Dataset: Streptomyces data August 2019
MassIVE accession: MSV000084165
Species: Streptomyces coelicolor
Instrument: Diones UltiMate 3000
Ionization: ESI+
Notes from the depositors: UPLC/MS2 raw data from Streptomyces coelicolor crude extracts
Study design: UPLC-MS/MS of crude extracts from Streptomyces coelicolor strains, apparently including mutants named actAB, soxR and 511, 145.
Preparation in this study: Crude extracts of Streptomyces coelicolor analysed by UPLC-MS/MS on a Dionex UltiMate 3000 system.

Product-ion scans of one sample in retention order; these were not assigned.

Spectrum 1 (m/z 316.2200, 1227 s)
Mz:86.097 | rel:1000 / Mz:146.118 | rel:476 / Mz:203.140 | rel:410 / Mz:143.118 | rel:356 / Mz:171.113 | rel:97 / Mz:207.931 | rel:65 / Mz:275.775 | rel:65

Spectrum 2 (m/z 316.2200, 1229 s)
Mz:86.097 | rel:1000 / Mz:146.118 | rel:660 / Mz:143.118 | rel:436 / Mz:203.140 | rel:315 / Mz:283.999 | rel:68 / Mz:291.285 | rel:64 / Mz:157.061 | rel:63 / Mz:168.934 | rel:60 / Mz:170.062 | rel:60

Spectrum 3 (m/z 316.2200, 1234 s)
Mz:86.097 | rel:1000 / Mz:146.118 | rel:651 / Mz:143.118 | rel:358 / Mz:203.139 | rel:297 / Mz:171.113 | rel:98 / Mz:112.141 | rel:61 / Mz:233.837 | rel:60 / Mz:191.100 | rel:59 / Mz:77.077 | rel:58

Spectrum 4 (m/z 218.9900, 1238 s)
Mz:172.953 | rel:1000 / Mz:190.964 | rel:499 / Mz:154.942 | rel:222 / Mz:207.852 | rel:59 / Mz:133.848 | rel:57 / Mz:185.148 | rel:46

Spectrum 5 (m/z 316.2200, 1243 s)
Mz:86.097 | rel:1000 / Mz:146.118 | rel:523 / Mz:143.118 | rel:476 / Mz:203.139 | rel:271 / Mz:171.113 | rel:90 / Mz:158.989 | rel:69 / Mz:252.083 | rel:60 / Mz:91.955 | rel:59

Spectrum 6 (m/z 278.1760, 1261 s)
Mz:278.175 | rel:1000 / Mz:213.922 | rel:587 / Mz:260.164 | rel:104 / Mz:231.933 | rel:65 / Mz:183.914 | rel:56 / Mz:163.136 | rel:46 / Mz:121.090 | rel:44

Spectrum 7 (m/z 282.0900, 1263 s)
Mz:264.077 | rel:1000 / Mz:282.087 | rel:135 / Mz:259.084 | rel:70 / Mz:279.790 | rel:36 / Mz:66.068 | rel:30 / Mz:71.027 | rel:27

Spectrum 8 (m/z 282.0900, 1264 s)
Mz:264.077 | rel:1000 / Mz:282.088 | rel:189 / Mz:259.085 | rel:147 / Mz:236.081 | rel:31 / Mz:241.074 | rel:29 / Mz:269.088 | rel:27 / Mz:57.047 | rel:20

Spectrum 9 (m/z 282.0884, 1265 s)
Mz:264.077 | rel:1000 / Mz:282.087 | rel:137 / Mz:259.087 | rel:101 / Mz:139.127 | rel:25 / Mz:236.085 | rel:25 / Mz:137.094 | rel:22 / Mz:97.963 | rel:20 / Mz:99.928 | rel:18

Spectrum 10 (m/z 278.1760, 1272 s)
Mz:278.175 | rel:1000 / Mz:213.923 | rel:410 / Mz:231.933 | rel:142 / Mz:260.165 | rel:75 / Mz:199.832 | rel:34

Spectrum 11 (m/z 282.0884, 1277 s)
Mz:264.077 | rel:1000 / Mz:282.087 | rel:158 / Mz:259.086 | rel:106 / Mz:236.081 | rel:20 / Mz:241.076 | rel:16 / Mz:187.049 | rel:15 / Mz:190.049 | rel:12 / Mz:127.006 | rel:11

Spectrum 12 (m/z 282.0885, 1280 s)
Mz:264.077 | rel:1000 / Mz:282.088 | rel:164 / Mz:259.086 | rel:123 / Mz:187.051 | rel:33 / Mz:236.081 | rel:29 / Mz:241.074 | rel:17 / Mz:146.929 | rel:13 / Mz:141.846 | rel:13

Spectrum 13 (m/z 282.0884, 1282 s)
Mz:264.077 | rel:1000 / Mz:282.087 | rel:189 / Mz:259.085 | rel:136 / Mz:236.082 | rel:37 / Mz:187.050 | rel:27 / Mz:172.039 | rel:24 / Mz:277.095 | rel:22 / Mz:191.057 | rel:21 / Mz:225.832 | rel:20 / Mz:104.129 | rel:19 / Mz:74.963 | rel:18 / Mz:168.029 | rel:18 / Mz:63.933 | rel:17 / Mz:66.001 | rel:16 / Mz:71.024 | rel:16

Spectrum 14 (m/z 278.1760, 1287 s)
Mz:278.175 | rel:1000 / Mz:213.923 | rel:631 / Mz:231.934 | rel:192 / Mz:260.165 | rel:60 / Mz:169.933 | rel:50

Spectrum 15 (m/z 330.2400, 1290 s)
Mz:86.097 | rel:1000 / Mz:157.134 | rel:710 / Mz:146.117 | rel:583 / Mz:185.129 | rel:119 / Mz:298.350 | rel:68 / Mz:283.873 | rel:65 / Mz:207.241 | rel:65 / Mz:265.891 | rel:63 / Mz:103.096 | rel:62

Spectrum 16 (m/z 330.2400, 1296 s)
Mz:86.097 | rel:1000 / Mz:157.134 | rel:777 / Mz:146.117 | rel:512 / Mz:185.130 | rel:211 / Mz:217.155 | rel:53 / Mz:237.905 | rel:44 / Mz:216.275 | rel:41 / Mz:199.040 | rel:39 / Mz:53.062 | rel:33

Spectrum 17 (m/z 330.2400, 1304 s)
Mz:86.097 | rel:1000 / Mz:157.134 | rel:835 / Mz:146.118 | rel:654 / Mz:185.130 | rel:160 / Mz:217.156 | rel:102 / Mz:171.903 | rel:40 / Mz:184.992 | rel:39 / Mz:75.050 | rel:39

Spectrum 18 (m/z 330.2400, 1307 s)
Mz:86.097 | rel:1000 / Mz:157.134 | rel:777 / Mz:146.118 | rel:611 / Mz:185.129 | rel:185 / Mz:131.941 | rel:41 / Mz:121.101 | rel:40 / Mz:140.044 | rel:40 / Mz:238.888 | rel:40 / Mz:97.002 | rel:34 / Mz:50.995 | rel:34

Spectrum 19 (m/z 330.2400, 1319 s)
Mz:86.097 | rel:1000 / Mz:157.134 | rel:718 / Mz:146.118 | rel:500 / Mz:185.130 | rel:207 / Mz:217.156 | rel:66 / Mz:201.191 | rel:40 / Mz:233.933 | rel:38 / Mz:222.855 | rel:36 / Mz:92.881 | rel:34

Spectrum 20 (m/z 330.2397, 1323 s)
Mz:86.097 | rel:1000 / Mz:157.133 | rel:937 / Mz:146.118 | rel:598 / Mz:185.129 | rel:86 / Mz:237.907 | rel:52 / Mz:243.190 | rel:44 / Mz:151.128 | rel:42

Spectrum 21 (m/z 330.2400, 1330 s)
Mz:86.097 | rel:1000 / Mz:146.118 | rel:623 / Mz:157.133 | rel:606 / Mz:185.129 | rel:81 / Mz:287.044 | rel:64 / Mz:85.066 | rel:48

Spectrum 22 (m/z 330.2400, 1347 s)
Mz:86.097 | rel:1000 / Mz:146.117 | rel:548 / Mz:157.134 | rel:458 / Mz:217.154 | rel:264 / Mz:185.129 | rel:112 / Mz:237.908 | rel:76 / Mz:126.153 | rel:69 / Mz:152.173 | rel:67 / Mz:282.943 | rel:67 / Mz:161.029 | rel:63 / Mz:292.761 | rel:61

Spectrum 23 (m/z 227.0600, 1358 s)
Mz:227.064 | rel:1000 / Mz:203.939 | rel:151 / Mz:109.102 | rel:73 / Mz:113.964 | rel:57 / Mz:171.129 | rel:38 / Mz:208.006 | rel:36

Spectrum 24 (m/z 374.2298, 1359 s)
Mz:201.124 | rel:1000 / Mz:86.097 | rel:712 / Mz:146.118 | rel:388 / Mz:261.146 | rel:57 / Mz:183.114 | rel:53 / Mz:173.833 | rel:50

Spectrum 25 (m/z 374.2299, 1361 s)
Mz:201.124 | rel:1000 / Mz:86.097 | rel:631 / Mz:146.118 | rel:439 / Mz:229.120 | rel:55 / Mz:227.773 | rel:41 / Mz:78.907 | rel:36 / Mz:53.970 | rel:34 / Mz:65.017 | rel:32

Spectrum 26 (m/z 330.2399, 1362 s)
Mz:86.097 | rel:1000 / Mz:146.118 | rel:640 / Mz:157.134 | rel:486 / Mz:217.154 | rel:322 / Mz:185.129 | rel:209 / Mz:300.784 | rel:29 / Mz:125.879 | rel:28 / Mz:85.998 | rel:23 / Mz:76.972 | rel:23

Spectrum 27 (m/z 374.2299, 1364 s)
Mz:201.124 | rel:1000 / Mz:86.097 | rel:505 / Mz:146.118 | rel:437 / Mz:156.102 | rel:41 / Mz:229.118 | rel:29 / Mz:183.113 | rel:29 / Mz:88.040 | rel:26 / Mz:372.709 | rel:23 / Mz:143.149 | rel:21 / Mz:50.069 | rel:17

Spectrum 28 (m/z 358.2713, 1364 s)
Mz:86.097 | rel:1000 / Mz:199.181 | rel:563 / Mz:245.186 | rel:101 / Mz:227.174 | rel:98 / Mz:180.941 | rel:75 / Mz:98.037 | rel:67 / Mz:116.002 | rel:65 / Mz:103.125 | rel:63 / Mz:53.923 | rel:55

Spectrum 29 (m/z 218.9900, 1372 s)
Mz:172.953 | rel:1000 / Mz:190.964 | rel:700 / Mz:154.942 | rel:249 / Mz:151.122 | rel:53 / Mz:60.067 | rel:45

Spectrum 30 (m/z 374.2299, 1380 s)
Mz:201.123 | rel:1000 / Mz:86.097 | rel:457 / Mz:146.118 | rel:421 / Mz:229.120 | rel:63 / Mz:156.102 | rel:47 / Mz:183.114 | rel:36 / Mz:141.102 | rel:32 / Mz:184.097 | rel:11 / Mz:185.908 | rel:10 / Mz:164.843 | rel:10
